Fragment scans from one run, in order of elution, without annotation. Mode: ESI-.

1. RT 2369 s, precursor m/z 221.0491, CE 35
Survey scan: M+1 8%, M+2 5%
<peaks>
(120.880, 1000)
</peaks>

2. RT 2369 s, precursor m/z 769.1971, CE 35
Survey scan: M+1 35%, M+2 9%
<peaks>
(227.144, 27)
(239.079, 71)
(240.032, 114)
(255.072, 107)
(256.037, 34)
(265.160, 25)
(268.175, 23)
(283.096, 166)
(284.117, 145)
(298.216, 84)
(299.107, 1000)
(305.281, 24)
(313.138, 68)
(327.252, 29)
(341.084, 82)
(367.259, 23)
(405.004, 23)
(469.192, 57)
(593.300, 29)
(605.236, 53)
(623.231, 890)
(643.140, 22)
(701.143, 56)
(709.322, 27)
(751.250, 64)
</peaks>

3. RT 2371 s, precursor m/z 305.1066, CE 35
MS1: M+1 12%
<peaks>
(96.881, 1000)
(259.087, 46)
(261.226, 72)
(286.155, 58)
(287.059, 91)
</peaks>

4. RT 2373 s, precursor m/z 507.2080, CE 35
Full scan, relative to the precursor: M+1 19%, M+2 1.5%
<peaks>
(156.938, 110)
(175.079, 214)
(176.033, 115)
(191.063, 48)
(192.975, 42)
(217.109, 34)
(275.137, 90)
(287.105, 34)
(333.259, 60)
(335.109, 774)
(336.158, 669)
(337.301, 54)
(338.189, 140)
(346.137, 71)
(353.171, 63)
(389.210, 61)
(390.160, 96)
(402.379, 49)
(445.211, 75)
(446.306, 59)
(447.373, 195)
(448.281, 453)
(462.275, 308)
(464.301, 45)
(471.233, 97)
(472.149, 122)
(489.249, 309)
(490.338, 1000)
</peaks>

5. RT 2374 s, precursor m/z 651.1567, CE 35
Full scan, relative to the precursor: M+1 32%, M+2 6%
<peaks>
(285.063, 277)
(327.089, 79)
(429.180, 36)
(447.122, 1000)
(488.073, 53)
(489.231, 503)
(591.152, 50)
(606.311, 35)
</peaks>

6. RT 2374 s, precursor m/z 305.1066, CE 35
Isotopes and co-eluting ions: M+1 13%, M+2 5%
<peaks>
(96.894, 1000)
(259.036, 21)
(261.152, 73)
(286.047, 81)
(287.143, 67)
</peaks>

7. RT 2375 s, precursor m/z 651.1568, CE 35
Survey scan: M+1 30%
<peaks>
(285.078, 232)
(327.093, 65)
(429.198, 36)
(447.089, 1000)
(488.717, 179)
(489.329, 346)
(591.241, 39)
</peaks>

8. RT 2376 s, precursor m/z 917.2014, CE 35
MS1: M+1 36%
<peaks>
(507.479, 1000)
(529.468, 514)
(530.417, 169)
(579.513, 674)
(696.367, 325)
(763.337, 493)
(788.168, 412)
(837.645, 477)
(857.514, 298)
(887.471, 511)
</peaks>

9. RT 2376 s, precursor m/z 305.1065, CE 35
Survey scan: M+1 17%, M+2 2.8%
<peaks>
(96.868, 1000)
(261.009, 46)
(286.098, 23)
(287.051, 46)
</peaks>

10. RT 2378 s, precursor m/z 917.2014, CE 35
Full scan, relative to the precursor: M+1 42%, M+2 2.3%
<peaks>
(507.268, 294)
(560.278, 188)
(633.870, 389)
(741.413, 505)
(743.354, 200)
(749.480, 648)
(753.617, 140)
(763.295, 469)
(767.109, 212)
(786.409, 188)
(899.211, 1000)
</peaks>

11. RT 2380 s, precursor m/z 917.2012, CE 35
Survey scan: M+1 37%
<peaks>
(417.444, 176)
(537.070, 299)
(561.462, 295)
(571.252, 285)
(589.221, 212)
(651.252, 323)
(655.449, 282)
(707.239, 105)
(741.134, 327)
(763.833, 553)
(765.468, 188)
(771.232, 518)
(785.475, 224)
(831.530, 1000)
(899.393, 225)
</peaks>

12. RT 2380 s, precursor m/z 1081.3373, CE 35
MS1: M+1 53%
<peaks>
(904.782, 449)
(960.228, 414)
(973.200, 379)
(1063.336, 1000)
</peaks>

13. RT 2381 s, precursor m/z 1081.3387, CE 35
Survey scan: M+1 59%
<peaks>
(493.153, 1000)
(605.553, 463)
(865.127, 525)
(905.334, 596)
(919.136, 275)
(945.262, 339)
</peaks>

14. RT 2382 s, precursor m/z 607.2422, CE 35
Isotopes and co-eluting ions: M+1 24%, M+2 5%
<peaks>
(231.166, 26)
(270.157, 79)
(271.154, 38)
(293.823, 24)
(305.833, 28)
(335.339, 29)
(337.150, 27)
(348.413, 37)
(363.324, 48)
(431.176, 96)
(436.397, 25)
(474.679, 49)
(488.996, 46)
(505.155, 42)
(517.316, 26)
(519.122, 124)
(527.174, 62)
(534.087, 30)
(535.310, 38)
(545.282, 72)
(547.319, 160)
(559.297, 30)
(561.299, 110)
(563.212, 92)
(564.736, 72)
(571.333, 36)
(589.353, 1000)
(592.800, 36)
</peaks>

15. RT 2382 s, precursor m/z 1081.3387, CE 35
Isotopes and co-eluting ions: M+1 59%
<peaks>
(429.198, 416)
(489.516, 637)
(794.859, 416)
(902.329, 202)
(949.968, 574)
(1048.074, 336)
(1052.614, 113)
(1064.225, 1000)
</peaks>

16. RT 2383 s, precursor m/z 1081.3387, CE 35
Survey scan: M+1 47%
<peaks>
(484.092, 1000)
(1063.120, 998)
</peaks>

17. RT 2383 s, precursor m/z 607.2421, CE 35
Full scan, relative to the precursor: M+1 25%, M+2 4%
<peaks>
(253.257, 52)
(269.018, 268)
(270.180, 168)
(271.027, 174)
(391.077, 111)
(398.977, 61)
(401.297, 50)
(431.122, 107)
(441.319, 63)
(443.054, 48)
(444.995, 131)
(471.324, 92)
(485.359, 134)
(489.466, 94)
(492.313, 126)
(501.230, 79)
(519.270, 130)
(525.295, 64)
(527.268, 67)
(535.479, 99)
(545.343, 51)
(547.210, 416)
(561.221, 188)
(563.195, 356)
(565.034, 159)
(571.222, 264)
(573.363, 54)
(589.312, 1000)
</peaks>

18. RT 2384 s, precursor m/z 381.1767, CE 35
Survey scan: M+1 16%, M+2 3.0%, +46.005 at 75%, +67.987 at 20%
<peaks>
(161.068, 103)
(233.126, 21)
(249.087, 1000)
</peaks>

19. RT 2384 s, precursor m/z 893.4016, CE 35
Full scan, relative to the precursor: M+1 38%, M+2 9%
<peaks>
(345.049, 216)
(407.243, 161)
(418.311, 247)
(436.923, 265)
(507.419, 436)
(537.410, 275)
(546.897, 307)
(555.388, 251)
(556.821, 154)
(571.067, 197)
(575.415, 154)
(585.226, 225)
(621.237, 351)
(656.535, 167)
(669.085, 182)
(681.232, 255)
(697.732, 143)
(705.373, 181)
(731.289, 1000)
(754.301, 242)
(760.708, 445)
(772.886, 283)
(778.386, 323)
(791.215, 242)
(807.370, 221)
(847.335, 169)
(849.278, 988)
(875.265, 867)
</peaks>

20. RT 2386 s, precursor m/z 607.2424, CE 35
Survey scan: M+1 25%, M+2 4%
<peaks>
(175.152, 25)
(251.111, 36)
(269.106, 84)
(271.133, 51)
(293.317, 26)
(313.015, 70)
(401.298, 52)
(430.344, 43)
(431.371, 93)
(445.322, 54)
(446.157, 39)
(455.296, 22)
(475.159, 44)
(487.198, 35)
(503.525, 26)
(519.152, 63)
(527.271, 40)
(535.278, 39)
(546.125, 59)
(547.309, 196)
(549.251, 51)
(553.312, 44)
(561.269, 97)
(563.290, 238)
(564.446, 45)
(565.122, 36)
(574.983, 22)
(589.227, 1000)
</peaks>

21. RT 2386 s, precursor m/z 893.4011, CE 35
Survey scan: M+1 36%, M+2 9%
<peaks>
(289.915, 79)
(444.835, 112)
(471.225, 116)
(507.226, 267)
(521.667, 90)
(527.642, 287)
(529.218, 170)
(531.183, 74)
(534.385, 79)
(553.982, 85)
(586.470, 213)
(595.625, 191)
(621.589, 197)
(643.281, 101)
(655.524, 95)
(671.028, 148)
(715.765, 95)
(723.245, 104)
(731.574, 198)
(747.322, 189)
(748.832, 287)
(767.478, 175)
(784.067, 163)
(803.301, 181)
(807.221, 229)
(861.388, 122)
(862.552, 246)
(875.332, 1000)
</peaks>

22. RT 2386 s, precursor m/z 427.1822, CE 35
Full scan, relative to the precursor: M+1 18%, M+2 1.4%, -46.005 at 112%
<peaks>
(149.154, 469)
(223.167, 360)
(241.174, 490)
(245.093, 136)
(265.081, 222)
(307.227, 119)
(327.000, 84)
(339.842, 110)
(365.143, 181)
(381.212, 1000)
(383.177, 76)
(390.308, 84)
(396.893, 119)
(409.135, 237)
(412.194, 364)
</peaks>

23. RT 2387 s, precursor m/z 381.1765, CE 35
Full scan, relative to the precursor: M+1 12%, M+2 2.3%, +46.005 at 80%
<peaks>
(161.012, 107)
(249.116, 1000)
</peaks>

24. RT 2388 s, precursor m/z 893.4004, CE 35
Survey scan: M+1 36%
<peaks>
(390.330, 120)
(395.423, 77)
(417.309, 118)
(449.229, 222)
(501.438, 149)
(506.805, 112)
(507.428, 200)
(576.272, 118)
(584.180, 95)
(585.243, 119)
(602.204, 167)
(617.202, 184)
(677.143, 102)
(706.557, 555)
(717.517, 143)
(737.618, 334)
(767.366, 266)
(795.150, 101)
(797.208, 82)
(804.997, 71)
(813.309, 238)
(815.347, 83)
(830.443, 88)
(833.472, 166)
(849.418, 622)
(857.187, 130)
(873.714, 82)
(875.235, 1000)
</peaks>

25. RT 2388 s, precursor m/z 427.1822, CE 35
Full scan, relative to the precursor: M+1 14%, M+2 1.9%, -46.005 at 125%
<peaks>
(166.941, 126)
(241.098, 453)
(247.034, 98)
(248.967, 71)
(251.268, 316)
(283.078, 230)
(355.372, 198)
(365.334, 202)
(381.462, 1000)
(383.358, 153)
</peaks>

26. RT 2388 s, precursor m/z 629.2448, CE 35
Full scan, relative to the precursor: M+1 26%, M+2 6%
<peaks>
(193.051, 64)
(217.135, 34)
(235.094, 78)
(273.218, 481)
(277.108, 55)
(291.185, 1000)
(319.132, 20)
(337.144, 315)
(355.135, 40)
(431.158, 23)
(443.129, 646)
(445.271, 32)
(496.270, 60)
(509.340, 26)
(585.119, 23)
(611.063, 172)
</peaks>

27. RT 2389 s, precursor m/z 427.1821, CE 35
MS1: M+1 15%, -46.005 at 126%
<peaks>
(223.132, 429)
(240.921, 552)
(245.289, 350)
(247.201, 464)
(265.030, 715)
(282.846, 527)
(287.036, 221)
(292.992, 189)
(317.260, 350)
(326.087, 270)
(337.196, 318)
(354.657, 270)
(355.315, 177)
(381.360, 1000)
(393.192, 817)
(409.376, 256)
</peaks>

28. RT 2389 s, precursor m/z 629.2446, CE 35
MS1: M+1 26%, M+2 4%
<peaks>
(193.090, 75)
(219.201, 38)
(221.179, 24)
(231.174, 23)
(235.129, 81)
(242.971, 28)
(249.297, 23)
(273.189, 491)
(277.138, 78)
(291.295, 1000)
(307.296, 22)
(319.041, 35)
(337.135, 306)
(355.095, 40)
(431.187, 41)
(443.217, 717)
(496.372, 68)
(497.383, 43)
(509.255, 38)
(530.982, 49)
(585.228, 43)
(610.492, 26)
(611.396, 150)
</peaks>

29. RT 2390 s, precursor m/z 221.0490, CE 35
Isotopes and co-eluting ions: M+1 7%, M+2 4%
<peaks>
(120.907, 1000)
</peaks>

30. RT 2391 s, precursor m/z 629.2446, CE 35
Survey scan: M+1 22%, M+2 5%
<peaks>
(183.039, 31)
(193.100, 54)
(217.106, 23)
(235.087, 95)
(243.142, 24)
(273.182, 542)
(277.027, 71)
(291.272, 1000)
(319.094, 22)
(337.224, 245)
(355.156, 46)
(431.272, 35)
(443.116, 732)
(445.284, 33)
(457.253, 22)
(496.313, 88)
(497.168, 34)
(509.315, 20)
(530.981, 35)
(584.898, 23)
(610.395, 55)
(611.308, 145)
</peaks>

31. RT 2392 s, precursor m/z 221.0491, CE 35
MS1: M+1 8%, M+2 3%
<peaks>
(120.892, 1000)
</peaks>

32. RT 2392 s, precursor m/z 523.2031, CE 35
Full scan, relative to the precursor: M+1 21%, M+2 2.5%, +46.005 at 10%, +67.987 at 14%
<peaks>
(155.070, 25)
(199.169, 97)
(341.159, 28)
(343.301, 30)
(361.231, 21)
(391.262, 60)
(400.180, 102)
(403.343, 210)
(445.258, 42)
(463.326, 127)
(477.175, 1000)
(479.152, 22)
(481.409, 185)
(504.415, 41)
(505.339, 365)
</peaks>

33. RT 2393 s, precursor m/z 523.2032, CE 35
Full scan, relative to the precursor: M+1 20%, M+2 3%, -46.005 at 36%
<peaks>
(199.205, 55)
(259.277, 32)
(343.259, 25)
(391.373, 32)
(399.173, 53)
(400.215, 38)
(403.208, 91)
(421.206, 23)
(463.326, 87)
(477.182, 1000)
(481.293, 104)
(504.487, 30)
(505.324, 238)
</peaks>

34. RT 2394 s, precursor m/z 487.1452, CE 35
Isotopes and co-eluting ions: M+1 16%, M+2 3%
<peaks>
(157.021, 31)
(160.888, 30)
(175.023, 103)
(251.195, 32)
(269.180, 294)
(353.387, 23)
(365.181, 28)
(369.228, 68)
(381.256, 68)
(383.228, 1000)
(399.236, 24)
(401.190, 141)
(425.056, 31)
(427.151, 363)
(440.379, 28)
(441.028, 21)
(445.191, 46)
(451.226, 61)
(468.209, 40)
(469.200, 334)
</peaks>

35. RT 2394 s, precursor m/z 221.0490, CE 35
<peaks>
(120.909, 1000)
</peaks>

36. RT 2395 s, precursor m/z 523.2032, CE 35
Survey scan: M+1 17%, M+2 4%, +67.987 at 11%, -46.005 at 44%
<peaks>
(155.078, 29)
(199.100, 76)
(301.238, 31)
(343.240, 24)
(361.172, 43)
(391.186, 47)
(399.396, 30)
(400.275, 32)
(403.373, 217)
(419.277, 21)
(421.224, 47)
(445.434, 50)
(463.396, 173)
(477.179, 1000)
(481.385, 256)
(504.316, 51)
(505.284, 406)
</peaks>

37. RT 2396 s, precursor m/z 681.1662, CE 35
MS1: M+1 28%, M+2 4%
<peaks>
(315.207, 152)
(357.166, 62)
(477.234, 1000)
(505.318, 76)
(519.104, 604)
(621.333, 20)
(636.153, 51)
(663.250, 23)
</peaks>

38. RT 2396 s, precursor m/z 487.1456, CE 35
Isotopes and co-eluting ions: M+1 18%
<peaks>
(157.073, 42)
(174.985, 157)
(269.117, 245)
(353.666, 23)
(365.202, 59)
(369.276, 57)
(381.319, 77)
(383.281, 1000)
(399.233, 55)
(401.257, 177)
(425.241, 35)
(427.147, 376)
(441.302, 26)
(443.292, 31)
(445.349, 63)
(451.115, 27)
(468.245, 118)
(469.250, 472)
</peaks>

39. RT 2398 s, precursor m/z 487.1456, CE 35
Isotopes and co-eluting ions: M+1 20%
<peaks>
(157.040, 35)
(161.001, 29)
(174.971, 140)
(269.092, 285)
(365.217, 33)
(369.214, 66)
(381.267, 123)
(382.263, 47)
(383.177, 1000)
(399.191, 29)
(401.108, 186)
(425.208, 21)
(427.220, 484)
(440.312, 31)
(441.302, 26)
(445.188, 102)
(451.335, 44)
(468.182, 201)
(469.310, 393)
</peaks>

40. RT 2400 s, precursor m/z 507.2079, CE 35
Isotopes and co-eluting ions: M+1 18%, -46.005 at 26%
<peaks>
(156.932, 49)
(175.075, 111)
(175.912, 30)
(191.115, 31)
(193.246, 27)
(315.324, 27)
(332.110, 24)
(335.225, 67)
(337.020, 23)
(389.265, 25)
(418.114, 23)
(428.406, 27)
(447.268, 127)
(448.309, 217)
(461.323, 56)
(462.193, 348)
(464.286, 24)
(472.343, 123)
(489.345, 137)
(490.289, 1000)
</peaks>

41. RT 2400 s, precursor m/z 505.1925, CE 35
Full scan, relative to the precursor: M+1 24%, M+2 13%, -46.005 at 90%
<peaks>
(148.828, 37)
(157.014, 54)
(161.017, 75)
(173.091, 71)
(175.027, 143)
(193.016, 160)
(235.080, 100)
(300.237, 42)
(301.112, 51)
(307.052, 37)
(309.079, 37)
(310.972, 58)
(325.296, 274)
(329.287, 79)
(335.049, 73)
(337.213, 215)
(343.127, 147)
(387.293, 107)
(443.085, 45)
(445.232, 375)
(459.094, 1000)
(461.223, 43)
(463.557, 64)
(469.348, 134)
(475.454, 47)
(477.306, 90)
(485.367, 49)
(487.227, 729)
</peaks>

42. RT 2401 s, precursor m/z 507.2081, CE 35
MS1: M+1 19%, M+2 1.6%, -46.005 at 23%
<peaks>
(175.060, 23)
(447.356, 51)
(461.284, 1000)
(471.190, 21)
(489.280, 71)
</peaks>

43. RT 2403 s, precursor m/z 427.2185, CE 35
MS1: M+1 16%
<peaks>
(149.046, 98)
(193.025, 21)
(203.226, 21)
(222.953, 47)
(237.123, 242)
(265.303, 39)
(277.195, 22)
(321.100, 27)
(325.148, 86)
(339.380, 129)
(365.279, 37)
(369.363, 47)
(381.306, 1000)
(383.268, 454)
(408.215, 31)
(409.194, 30)
</peaks>

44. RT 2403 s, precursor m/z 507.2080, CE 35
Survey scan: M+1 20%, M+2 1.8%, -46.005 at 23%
<peaks>
(156.893, 20)
(174.867, 23)
(327.194, 26)
(335.245, 22)
(447.316, 63)
(461.262, 1000)
(488.428, 22)
(489.316, 141)
</peaks>

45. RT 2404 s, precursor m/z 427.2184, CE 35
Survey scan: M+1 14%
<peaks>
(149.103, 427)
(150.174, 32)
(162.123, 27)
(163.090, 32)
(193.018, 32)
(233.119, 27)
(237.242, 615)
(241.279, 32)
(249.025, 70)
(264.885, 52)
(281.267, 70)
(294.264, 85)
(295.342, 210)
(305.225, 32)
(307.346, 46)
(317.384, 43)
(319.259, 29)
(325.235, 167)
(338.780, 80)
(340.208, 72)
(345.678, 127)
(347.373, 74)
(365.220, 336)
(381.343, 1000)
(382.331, 155)
(383.281, 668)
(398.432, 58)
(409.068, 85)
</peaks>

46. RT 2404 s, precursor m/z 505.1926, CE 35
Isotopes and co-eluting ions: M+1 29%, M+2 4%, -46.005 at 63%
<peaks>
(157.016, 317)
(161.051, 325)
(173.085, 108)
(174.937, 298)
(189.167, 43)
(193.061, 361)
(223.190, 42)
(235.006, 333)
(275.208, 59)
(311.039, 48)
(325.272, 103)
(327.222, 49)
(329.047, 244)
(335.288, 62)
(336.917, 144)
(343.064, 168)
(387.206, 73)
(419.411, 42)
(427.271, 57)
(443.202, 108)
(445.195, 934)
(459.071, 262)
(460.270, 70)
(461.211, 45)
(469.171, 440)
(475.357, 53)
(485.269, 57)
(487.285, 1000)
</peaks>

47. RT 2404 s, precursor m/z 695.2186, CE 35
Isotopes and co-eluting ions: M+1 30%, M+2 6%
<peaks>
(279.135, 31)
(281.124, 23)
(293.271, 24)
(294.181, 26)
(297.292, 55)
(309.155, 385)
(312.108, 79)
(324.109, 284)
(327.155, 872)
(337.230, 37)
(339.233, 1000)
(357.204, 37)
(518.324, 25)
(650.655, 39)
(651.328, 127)
(677.246, 35)
</peaks>

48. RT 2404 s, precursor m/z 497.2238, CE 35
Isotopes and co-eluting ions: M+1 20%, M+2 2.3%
<peaks>
(157.001, 135)
(160.962, 101)
(162.822, 32)
(175.092, 249)
(236.925, 34)
(321.250, 1000)
(335.272, 81)
(361.281, 37)
(364.176, 32)
(365.251, 144)
(379.260, 171)
(381.243, 34)
(391.048, 74)
(417.369, 171)
(418.317, 85)
(419.474, 39)
(435.110, 150)
(436.367, 454)
(437.329, 697)
(451.061, 606)
(453.322, 105)
(459.304, 259)
(460.339, 116)
(461.278, 552)
(467.319, 43)
(478.382, 351)
(479.292, 894)
(480.295, 64)
</peaks>

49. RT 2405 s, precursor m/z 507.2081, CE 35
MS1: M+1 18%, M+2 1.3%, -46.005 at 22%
<peaks>
(156.918, 23)
(174.987, 43)
(335.112, 22)
(345.188, 27)
(389.162, 25)
(447.314, 70)
(461.216, 1000)
(489.404, 88)
</peaks>

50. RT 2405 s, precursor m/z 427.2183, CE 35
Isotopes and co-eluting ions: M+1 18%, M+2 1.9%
<peaks>
(148.927, 153)
(193.168, 41)
(237.163, 161)
(243.033, 21)
(277.225, 38)
(281.204, 87)
(290.802, 21)
(325.312, 99)
(339.321, 139)
(365.302, 20)
(381.193, 1000)
(382.366, 37)
(383.300, 435)
(409.265, 27)
(410.079, 22)
</peaks>

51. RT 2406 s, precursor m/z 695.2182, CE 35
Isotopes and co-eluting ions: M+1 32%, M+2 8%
<peaks>
(269.157, 26)
(279.157, 35)
(281.118, 28)
(294.170, 41)
(297.152, 65)
(309.181, 352)
(312.064, 84)
(324.153, 304)
(327.190, 800)
(337.115, 52)
(339.134, 1000)
(357.127, 35)
(650.607, 45)
(651.334, 180)
</peaks>

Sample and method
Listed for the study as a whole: Petroselinum crispum, blank sample
Instrument: LTQ-FT (Thermo Fisher Scientific)
Sample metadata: tissue: shoot; organism: Petroselinum crispum; cultivar: Paramount; treatment: greenhouse grown
Project: LC-MS analysis of parsley
Accession: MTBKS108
